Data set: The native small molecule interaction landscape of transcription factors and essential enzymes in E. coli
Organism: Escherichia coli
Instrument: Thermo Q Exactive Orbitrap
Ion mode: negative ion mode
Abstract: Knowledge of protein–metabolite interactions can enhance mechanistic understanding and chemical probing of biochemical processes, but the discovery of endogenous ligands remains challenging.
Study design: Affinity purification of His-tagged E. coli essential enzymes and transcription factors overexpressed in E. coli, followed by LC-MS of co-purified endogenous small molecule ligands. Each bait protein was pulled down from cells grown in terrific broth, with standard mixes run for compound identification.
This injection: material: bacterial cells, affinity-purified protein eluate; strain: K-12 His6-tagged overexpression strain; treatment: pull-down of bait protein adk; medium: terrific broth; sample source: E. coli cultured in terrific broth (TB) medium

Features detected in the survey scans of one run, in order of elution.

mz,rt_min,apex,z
140.977,5.63,2.4e4,-
219.050,5.63,1.6e4,-
165.091,5.63,1.6e4,-
223.097,5.63,1.5e4,-
270.215,5.63,1.5e4,-
277.144,5.66,7.6e4,-
161.063,5.66,3.2e4,-
125.899,5.68,1.2e5,-
188.938,5.68,6.9e4,-
184.967,5.68,4.5e4,-
456.803,5.68,2.4e4,-
162.981,5.68,2.1e4,-
231.175,5.68,1.8e4,-
359.171,5.68,1.7e4,-
212.092,5.68,1.6e4,-
243.179,5.68,1.5e4,-
122.966,5.70,7.8e4,-
400.867,5.70,5.9e4,-
150.008,5.70,2.9e4,-
256.926,5.70,2.3e4,-
147.080,5.70,2.2e4,-
190.954,5.72,3.5e4,-
299.186,5.72,3.0e4,-
166.956,5.72,2.5e4,-
285.170,5.72,1.3e4,-
244.985,5.74,1.3e5,-
334.896,5.74,8.6e4,-
144.974,5.74,2.1e4,-
206.949,5.74,1.8e4,-
293.175,5.74,1.6e4,-
180.988,5.76,7.2e4,-
294.903,5.76,4.1e4,-
188.100,5.76,1.8e4,-
389.181,5.76,1.7e4,-
202.952,5.76,1.5e4,-
440.860,5.78,3.1e4,-
506.831,5.83,1.8e4,-
125.034,5.83,1.6e4,-
230.945,5.83,1.4e4,-
127.014,5.85,1.7e4,-
163.079,5.87,2.4e4,-
154.964,5.87,1.4e4,-
254.103,5.89,2.0e4,-
175.087,5.89,1.9e4,-
227.985,5.89,1.9e4,-
145.068,5.89,1.9e4,-
109.028,5.89,1.6e4,-
227.055,5.89,1.3e4,-
221.066,5.91,1.5e4,-
133.065,5.95,1.7e4,-
207.102,5.95,1.6e4,-
221.117,5.95,1.5e4,-
181.035,5.97,2.8e4,-
311.222,5.97,2.4e4,-
225.185,5.97,1.6e4,-
237.113,6.00,3.2e4,-
271.191,6.02,4.0e4,-
293.124,6.02,1.7e4,-
191.107,6.04,3.3e4,-
144.054,6.04,1.6e4,-
302.985,6.06,2.4e4,-
307.139,6.08,1.8e4,-
165.003,6.10,2.4e4,-
168.056,6.10,2.4e4,-
209.118,6.10,2.2e4,-
162.048,6.10,2.0e4,-
235.953,6.12,7.5e4,-
135.029,6.12,6.3e4,-
191.055,6.12,4.6e4,-
130.991,6.12,2.2e4,-
169.069,6.12,2.1e4,-
391.197,6.12,1.9e4,-
166.992,6.14,6.2e4,-
172.974,6.14,2.3e4,-
163.024,6.16,3.9e4,-
140.985,6.16,3.0e4,-
195.050,6.16,2.6e4,-
162.018,6.16,2.3e4,-
157.013,6.16,2.2e4,-
317.124,6.16,2.2e4,-
230.985,6.19,1.4e5,-
160.060,6.19,1.3e5,-
191.019,6.19,7.4e4,-
270.207,6.19,6.1e4,-
208.934,6.19,4.0e4,-
175.024,6.19,3.7e4,-
118.997,6.19,3.7e4,-
313.931,6.19,3.4e4,-
156.943,6.19,3.3e4,-
290.893,6.19,3.2e4,-
368.870,6.19,2.7e4,-
186.040,6.19,2.6e4,-
193.086,6.19,2.4e4,-
188.092,6.19,2.4e4,-
153.966,6.19,2.4e4,-
127.002,6.19,2.3e4,-
329.124,6.19,1.7e4,-
327.181,6.21,7.8e4,-
196.894,6.21,3.2e4,-
176.935,6.21,3.0e4,-
118.040,6.21,2.7e4,-
233.066,6.21,2.3e4,-
193.035,6.21,2.0e4,-
249.098,6.21,1.7e4,-
201.149,6.21,1.7e4,-
401.327,6.23,2.8e4,-
137.096,6.23,2.0e4,-
193.089,6.27,1.2e5,-
350.860,6.27,8.4e4,1
270.904,6.27,5.4e4,-
163.039,6.27,4.2e4,-
295.831,6.27,3.6e4,-
397.762,6.27,2.9e4,-
201.039,6.27,2.8e4,-
152.070,6.27,2.5e4,-
372.808,6.27,2.4e4,-
394.763,6.27,2.3e4,-
240.087,6.27,2.2e4,-
161.035,6.27,2.1e4,-
154.964,6.27,2.0e4,-
196.884,6.27,1.9e4,-
398.761,6.29,2.8e4,-
269.175,6.29,2.3e4,-
134.864,6.29,2.3e4,-
242.103,6.29,1.9e4,-
146.045,6.31,2.7e4,-
257.239,6.31,2.2e4,-
396.762,6.31,2.1e4,-
210.040,6.31,2.0e4,-
158.992,6.33,2.3e4,-
177.055,6.33,2.3e4,-
236.979,6.35,1.0e5,-
307.154,6.35,2.6e4,-
255.196,6.37,6.3e4,-
256.846,6.37,6.1e4,-
130.086,6.37,5.8e4,-
357.228,6.37,2.1e4,-
218.104,6.40,6.1e4,-
294.982,6.40,6.0e4,-
300.018,6.40,3.3e4,-
342.798,6.40,2.5e4,-
165.058,6.40,2.2e4,-
315.181,6.40,2.2e4,-
269.077,6.40,2.2e4,-
369.300,6.42,5.2e4,-
285.207,6.42,4.2e4,-
146.992,6.42,3.8e4,-
116.961,6.42,3.4e4,-
128.070,6.42,2.0e4,-
138.909,6.42,1.9e4,-
171.019,6.44,2.8e4,-
243.196,6.44,2.8e4,-
123.080,6.44,2.6e4,-
261.818,6.46,2.3e4,-
209.154,6.48,3.8e4,-
195.138,6.48,2.9e4,-
209.081,6.48,2.5e4,-
236.105,6.50,1.3e5,-
221.154,6.50,8.5e4,-
241.976,6.50,7.7e4,-
274.880,6.50,6.8e4,-
340.795,6.50,5.5e4,-
241.870,6.50,4.7e4,-
286.002,6.50,4.7e4,-
225.149,6.50,4.5e4,-
242.066,6.50,3.5e4,-
235.871,6.50,3.3e4,-
162.913,6.50,2.6e4,-
336.795,6.50,2.3e4,-
229.127,6.50,2.2e4,-
295.155,6.52,5.4e4,-
169.122,6.52,3.8e4,-
329.233,6.52,2.6e4,-
178.814,6.52,2.3e4,-
181.049,6.52,2.2e4,-
150.008,6.52,2.0e4,-
250.144,6.54,6.9e4,-
334.797,6.54,3.5e4,-
242.867,6.54,2.6e4,-
144.102,6.54,2.4e4,-
162.959,6.54,2.3e4,-
135.047,6.54,2.1e4,-
241.180,6.56,4.1e4,-
177.094,6.56,3.2e4,-
315.108,6.56,2.0e4,-
262.976,6.58,9.4e4,-
165.091,6.58,2.6e4,-
405.249,6.58,2.2e4,-
344.979,6.60,1.0e5,-
280.983,6.60,9.7e4,-
241.038,6.60,9.6e4,-
147.083,6.60,7.1e4,-
355.204,6.60,5.6e4,-
217.180,6.60,5.0e4,-
341.233,6.60,4.1e4,-
337.796,6.60,3.9e4,-
397.186,6.60,3.6e4,-
401.327,6.60,2.4e4,-
198.149,6.60,2.4e4,-
264.820,6.60,2.2e4,-
411.347,6.62,5.9e4,-
151.987,6.62,3.8e4,-
339.796,6.62,3.1e4,-
277.180,6.62,3.0e4,-
179.034,6.62,2.4e4,-
279.127,6.65,7.7e4,-
338.795,6.65,4.3e4,-
301.038,6.65,3.7e4,-
261.819,6.65,3.1e4,-
228.983,6.65,3.0e4,-
152.985,6.65,2.9e4,-
214.070,6.65,2.9e4,-
417.249,6.65,2.4e4,-
387.203,6.65,2.2e4,-
133.065,6.67,4.1e4,-
135.080,6.67,2.7e4,-
261.222,6.67,2.5e4,-
185.111,6.67,2.4e4,-
211.170,6.67,2.3e4,-
341.197,6.67,2.3e4,-
279.917,6.69,1.1e5,-
187.112,6.69,4.7e4,-
325.238,6.69,4.3e4,-
227.985,6.69,3.6e4,-
197.154,6.71,6.1e4,-
297.047,6.71,2.5e4,-
463.291,6.71,2.4e4,-
131.016,6.73,2.5e4,-
399.275,6.75,4.0e4,-
225.025,6.75,2.4e4,-
271.191,6.75,2.0e4,-
394.975,6.77,6.0e4,-
191.110,6.77,4.9e4,-
170.045,6.77,4.7e4,-
226.006,6.77,2.5e4,-
137.096,6.77,2.2e4,-
118.931,6.79,9.1e4,-
431.218,6.79,5.7e4,-
154.050,6.79,4.0e4,-
218.852,6.79,3.6e4,-
149.023,6.79,3.1e4,-
122.032,6.79,2.4e4,-
383.280,6.81,7.1e4,-
327.254,6.81,5.1e4,-
453.395,6.81,5.0e4,-
248.080,6.81,4.8e4,-
403.197,6.81,3.1e4,-
173.099,6.81,2.9e4,-
242.220,6.81,2.7e4,-
150.055,6.81,2.7e4,-
180.066,6.81,2.5e4,-
194.071,6.83,1.1e5,-
169.848,6.83,9.7e4,-
177.040,6.83,8.9e4,-
380.032,6.83,5.2e4,-
134.864,6.83,4.0e4,-
315.254,6.83,3.8e4,-
400.762,6.83,3.7e4,-
229.127,6.83,3.5e4,-
157.032,6.83,3.3e4,-
358.993,6.83,3.0e4,-
127.002,6.83,3.0e4,-
195.029,6.83,2.7e4,-
398.761,6.83,2.6e4,-
211.060,6.83,2.5e4,-
555.260,6.85,5.2e4,-
150.008,6.85,5.1e4,-
244.997,6.85,3.6e4,-
158.081,6.85,3.1e4,-
262.852,6.85,3.0e4,-
341.124,6.85,2.5e4,-
167.850,6.87,6.6e4,-
185.111,6.87,3.2e4,-
149.951,6.87,3.2e4,-
475.246,6.89,1.0e5,-
387.311,6.89,3.8e4,-
311.259,6.89,3.3e4,-
187.115,6.89,2.4e4,-
444.972,6.91,1.3e5,-
172.060,6.91,3.7e4,-
317.037,6.91,3.0e4,-
281.143,6.93,1.3e5,-
225.185,6.93,6.7e4,-
212.165,6.93,6.1e4,-
329.143,6.93,3.8e4,-
116.893,6.93,3.5e4,-
169.069,6.93,2.8e4,-
231.050,6.93,2.7e4,-
372.808,6.93,2.6e4,-
519.272,6.96,6.6e4,-
162.055,6.96,3.8e4,-
301.093,6.96,2.5e4,-
161.099,6.98,7.7e4,-
277.181,6.98,6.0e4,-
367.285,6.98,5.7e4,-
202.071,6.98,4.2e4,-
167.034,6.98,3.4e4,-
209.081,6.98,2.9e4,-
297.170,6.98,2.8e4,-
171.847,6.98,2.7e4,-
271.155,6.98,2.6e4,-
217.126,6.98,2.5e4,-
311.114,6.98,2.3e4,-
205.071,7.00,5.0e4,-
166.993,7.00,4.5e4,-
216.087,7.00,4.3e4,-
385.296,7.00,4.1e4,-
230.945,7.00,3.7e4,-
431.228,7.00,3.2e4,-
303.108,7.00,3.1e4,-
161.035,7.00,3.0e4,-
389.182,7.00,2.8e4,-
123.080,7.00,2.8e4,-
283.228,7.00,2.7e4,-
441.322,7.02,4.7e4,-
293.124,7.02,4.0e4,-
495.441,7.02,3.9e4,-
243.196,7.02,3.8e4,-
145.013,7.02,3.5e4,-
205.126,7.04,5.2e4,-
249.149,7.04,5.0e4,-
343.158,7.06,3.5e4,-
295.227,7.06,3.2e4,-
163.075,7.08,1.3e5,-
425.327,7.08,5.3e4,-
139.002,7.08,3.4e4,-
339.290,7.10,1.2e5,-
239.201,7.10,8.7e4,-
251.132,7.10,4.5e4,-
234.157,7.10,4.1e4,-
187.115,7.10,3.5e4,-
197.117,7.10,3.4e4,-
113.034,7.10,2.6e4,-
369.301,7.12,6.4e4,-
283.137,7.12,5.5e4,-
343.230,7.12,5.3e4,-
158.045,7.12,3.7e4,-
130.058,7.12,2.7e4,-
212.834,7.14,1.2e5,-
214.832,7.14,1.2e5,-
544.966,7.14,8.0e4,-
371.316,7.14,6.9e4,-
216.830,7.14,5.4e4,-
298.246,7.14,5.2e4,-
132.922,7.14,5.1e4,-
454.051,7.14,4.6e4,-
143.914,7.14,3.9e4,-
257.066,7.14,3.9e4,-
287.150,7.14,3.6e4,-
269.176,7.14,3.0e4,-
369.155,7.14,2.9e4,-
373.045,7.14,2.9e4,-
261.818,7.14,2.7e4,-
214.071,7.14,2.6e4,-
211.060,7.14,2.5e4,-
175.115,7.16,6.5e4,-
413.327,7.16,4.7e4,-
267.124,7.16,4.5e4,-
156.011,7.16,4.2e4,-
317.070,7.16,4.1e4,-
247.118,7.16,2.4e4,-
151.057,7.18,6.1e4,-
261.098,7.18,4.0e4,-
114.055,7.18,3.0e4,-
188.092,7.18,2.8e4,-
183.174,7.20,1.3e5,-
257.175,7.20,1.2e5,-
229.180,7.20,1.1e5,-
309.153,7.20,5.0e4,-
357.174,7.20,4.2e4,-
257.212,7.20,3.6e4,-
163.087,7.20,3.6e4,-
147.019,7.22,7.2e4,-
365.233,7.22,6.9e4,-
219.142,7.22,5.5e4,-
199.115,7.22,4.9e4,-
165.055,7.22,3.5e4,-
397.078,7.24,6.1e4,-
256.819,7.24,4.3e4,-
445.258,7.26,1.1e5,-
349.130,7.26,1.0e5,-
173.099,7.26,6.3e4,-
193.086,7.26,5.1e4,-
339.181,7.26,4.3e4,-
657.210,7.28,1.3e5,-
673.419,7.28,1.2e5,1
199.133,7.28,1.2e5,-
409.259,7.28,1.1e5,-
671.404,7.28,5.5e4,-
260.818,7.28,4.9e4,-
319.140,7.28,4.7e4,-
325.165,7.28,4.6e4,-
227.004,7.28,4.5e4,-
311.223,7.28,4.3e4,-
110.023,7.28,3.5e4,-
362.743,7.28,3.2e4,-
149.951,7.28,3.2e4,-
245.030,7.30,7.3e4,-
262.818,7.30,6.0e4,-
405.065,7.30,5.8e4,-
